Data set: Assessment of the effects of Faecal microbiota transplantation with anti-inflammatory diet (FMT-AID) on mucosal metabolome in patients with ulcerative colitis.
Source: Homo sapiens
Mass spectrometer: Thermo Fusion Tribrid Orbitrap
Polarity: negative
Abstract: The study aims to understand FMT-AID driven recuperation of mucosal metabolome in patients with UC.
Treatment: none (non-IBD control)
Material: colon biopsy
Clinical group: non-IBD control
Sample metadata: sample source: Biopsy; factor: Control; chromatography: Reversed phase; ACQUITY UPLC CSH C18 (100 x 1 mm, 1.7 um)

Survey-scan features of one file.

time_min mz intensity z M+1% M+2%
9.69 289.148 1.0e4 - - -
9.69 184.916 7.7e3 - - -
9.72 227.165 5.1e4 - - -
9.72 451.270 4.6e4 - - -
9.72 343.140 4.4e4 - - -
9.72 331.249 2.3e4 - - -
9.72 283.243 2.2e4 - - -
9.72 295.155 2.1e4 - - -
9.72 855.564 1.8e4 - - -
9.72 259.192 1.7e4 - - -
9.72 297.171 1.6e4 - - -
9.72 506.325 1.5e4 - - -
9.72 326.234 1.3e4 - - -
9.72 183.030 9.5e3 - - -
9.72 530.325 7.7e3 - - -
9.75 717.438 5.5e4 1 52 -
9.75 446.291 4.4e4 - - -
9.75 229.054 3.9e4 - - -
9.75 383.184 2.0e4 - - -
9.75 229.181 1.8e4 - - -
9.75 427.158 1.5e4 - - -
9.75 498.289 1.4e4 - - -
9.75 257.140 1.3e4 - - -
9.78 315.197 3.9e4 - - -
9.78 172.958 2.7e4 - - -
9.78 218.963 2.1e4 - - -
9.78 387.195 2.0e4 - - -
9.78 213.015 1.2e4 - - -
9.78 341.161 9.6e3 - - -
9.81 249.150 8.4e4 - - -
9.81 108.812 2.9e4 - - -
9.81 213.150 2.0e4 - - -
9.81 197.118 1.3e4 - - -
9.84 349.202 2.9e4 - - -
9.84 315.218 1.3e4 - - -
9.84 130.928 1.1e4 - - -
9.87 311.186 4.7e4 - - -
9.87 480.330 3.3e4 - - -
9.87 267.124 2.9e4 - - -
9.87 249.113 2.8e4 - - -
9.87 480.293 2.3e4 - - -
9.90 241.145 7.6e4 1 11 -
9.90 257.176 6.5e4 - - -
9.90 678.485 6.0e4 1 48 -
9.90 451.164 3.6e4 - - -
9.90 580.235 3.1e4 1 31 -
9.90 480.289 2.6e4 - - -
9.90 616.285 1.7e4 - - -
9.93 488.315 9.5e4 1 26 -
9.93 433.191 7.3e4 1 25 -
9.93 335.223 6.3e4 - - -
9.93 490.166 4.9e4 1 33 -
9.93 437.291 4.7e4 - - -
9.93 349.238 3.4e4 - - -
9.93 607.474 3.1e4 1 54 -
9.93 313.079 2.9e4 - - -
9.93 439.208 2.5e4 - - -
9.93 432.161 1.8e4 - - -
9.93 449.163 1.6e4 - - -
9.93 453.160 1.6e4 - - -
9.93 448.156 1.5e4 - - -
9.93 269.176 1.1e4 - - -
9.93 382.200 1.1e4 - - -
9.93 961.628 1.1e4 - - -
9.93 610.268 1.1e4 - - -
9.93 75.808 9.3e3 - - -
9.93 120.077 9.2e3 - - -
9.96 475.198 5.1e4 - - -
9.96 690.396 4.0e4 1 52 -
9.96 343.213 3.4e4 - - -
9.96 287.223 2.8e4 - - -
9.96 193.100 2.1e4 - - -
9.96 311.179 1.9e4 - - -
9.96 238.072 1.8e4 - - -
9.96 480.193 1.8e4 - - -
9.96 302.634 1.6e4 - - -
9.96 376.985 1.6e4 - - -
9.96 361.238 1.4e4 - - -
9.96 363.210 1.3e4 - - -
9.96 401.164 1.1e4 - - -
9.96 418.182 9.5e3 - - -
9.96 339.164 8.8e3 - - -
9.99 243.197 5.4e4 - - -
9.99 165.019 3.5e4 - - -
9.99 334.091 3.1e4 - - -
9.99 303.223 3.0e4 - - -
9.99 300.255 3.0e4 - - -
9.99 303.173 2.4e4 - - -
9.99 422.132 1.8e4 - - -
9.99 238.078 1.2e4 - - -
9.99 480.338 1.2e4 - - -
9.99 130.961 9.3e3 - - -
9.99 100.945 9.3e3 - - -
10.02 328.764 5.0e4 - - -
10.02 330.762 4.7e4 - - -
10.02 425.149 4.6e4 - - -
10.02 339.210 3.0e4 - - -
10.02 345.168 3.0e4 - - -
10.02 325.172 2.0e4 - - -
10.02 450.271 1.6e4 - - -
10.02 117.925 1.3e4 - - -
10.02 287.106 1.2e4 - - -
10.02 417.214 8.7e3 - - -
10.05 339.166 2.7e4 - - -
10.05 435.296 2.2e4 - - -
10.05 259.192 1.4e4 - - -
10.05 245.176 1.4e4 - - -
10.05 183.030 1.0e4 - - -
10.05 301.239 9.3e3 - - -
10.08 264.088 5.2e4 - - -
10.08 383.176 5.1e4 - - -
10.08 361.242 4.2e4 - - -
10.08 385.173 3.2e4 - - -
10.08 239.165 3.2e4 - - -
10.08 480.331 2.8e4 - - -
10.08 666.396 2.2e4 - - -
10.08 311.158 2.2e4 - - -
10.08 325.202 1.4e4 - - -
10.08 255.160 1.1e4 - - -
10.08 138.056 9.8e3 - - -
10.08 100.922 9.7e3 - - -
10.08 103.004 8.5e3 - - -
10.08 102.938 8.2e3 - - -
10.10 491.276 9.0e4 - - -
10.10 271.192 6.6e4 - - -
10.10 367.192 4.1e4 - - -
10.10 365.270 3.2e4 - - -
10.10 341.233 2.6e4 - - -
10.10 325.196 2.2e4 - - -
10.10 283.192 2.1e4 - - -
10.10 325.238 1.7e4 - - -
10.10 291.165 1.2e4 - - -
10.13 247.171 6.6e4 - - -
10.13 391.270 6.0e4 - - -
10.13 337.239 2.6e4 - - -
10.13 239.068 2.4e4 - - -
10.13 297.208 1.6e4 - - -
10.13 349.197 1.2e4 - - -
10.13 375.185 1.0e4 - - -
10.13 242.176 8.8e3 - - -
10.16 645.340 7.3e4 - - -
10.16 267.197 5.3e4 - - -
10.16 389.237 5.2e4 - - -
10.16 443.257 5.0e4 - - -
10.16 347.200 4.2e4 - - -
10.16 556.331 4.1e4 - - -
10.16 517.298 3.1e4 - - -
10.16 548.232 2.3e4 - - -
10.16 483.333 2.3e4 - - -
10.16 511.304 2.2e4 - - -
10.16 856.599 1.5e4 - - -
10.16 336.226 1.4e4 - - -
10.16 255.197 1.3e4 - - -
10.16 357.229 8.8e3 - - -
10.19 402.359 4.4e4 - - -
10.19 257.212 3.1e4 - - -
10.19 377.210 2.7e4 - - -
10.19 466.167 2.5e4 - - -
10.19 427.164 2.1e4 - - -
10.19 359.223 1.5e4 - - -
10.19 408.161 1.4e4 - - -
10.19 415.270 1.2e4 - - -
10.19 414.323 1.2e4 - - -
10.19 182.046 1.2e4 - - -
10.22 215.165 9.3e4 - - -
10.22 293.212 9.1e4 - - -
10.22 315.197 5.7e4 - - -
10.22 397.227 1.8e4 - - -
10.22 371.200 1.3e4 - - -
10.22 584.526 1.1e4 - - -
10.22 164.927 9.2e3 - - -
10.25 327.191 6.8e4 - - -
10.25 620.293 3.4e4 - - -
10.25 472.246 3.2e4 - - -
10.25 327.164 3.0e4 - - -
10.25 537.326 2.2e4 - - -
10.25 369.228 1.5e4 - - -
10.25 776.543 1.4e4 - - -
10.25 476.315 1.3e4 - - -
10.25 557.335 1.2e4 - - -
10.25 405.241 1.2e4 - - -
10.25 666.441 1.1e4 - - -
10.25 559.304 8.2e3 - - -
10.28 380.221 6.7e4 - - -
10.28 276.197 5.6e4 - - -
10.28 393.172 5.5e4 1 22 -
10.28 477.250 4.8e4 1 23 -
10.28 595.289 3.0e4 - - -
10.28 91.013 3.0e4 - - -
10.28 305.212 1.8e4 - - -
10.28 311.230 1.8e4 - - -
10.28 325.250 1.6e4 - - -
10.28 178.949 1.2e4 - - -
10.28 356.979 1.2e4 - - -
10.28 487.237 1.1e4 - - -
10.28 266.148 1.1e4 - - -
10.28 570.466 1.0e4 - - -
10.31 453.232 7.1e4 1 29 -
10.31 383.223 5.9e4 - - -
10.31 497.349 2.2e4 - - -
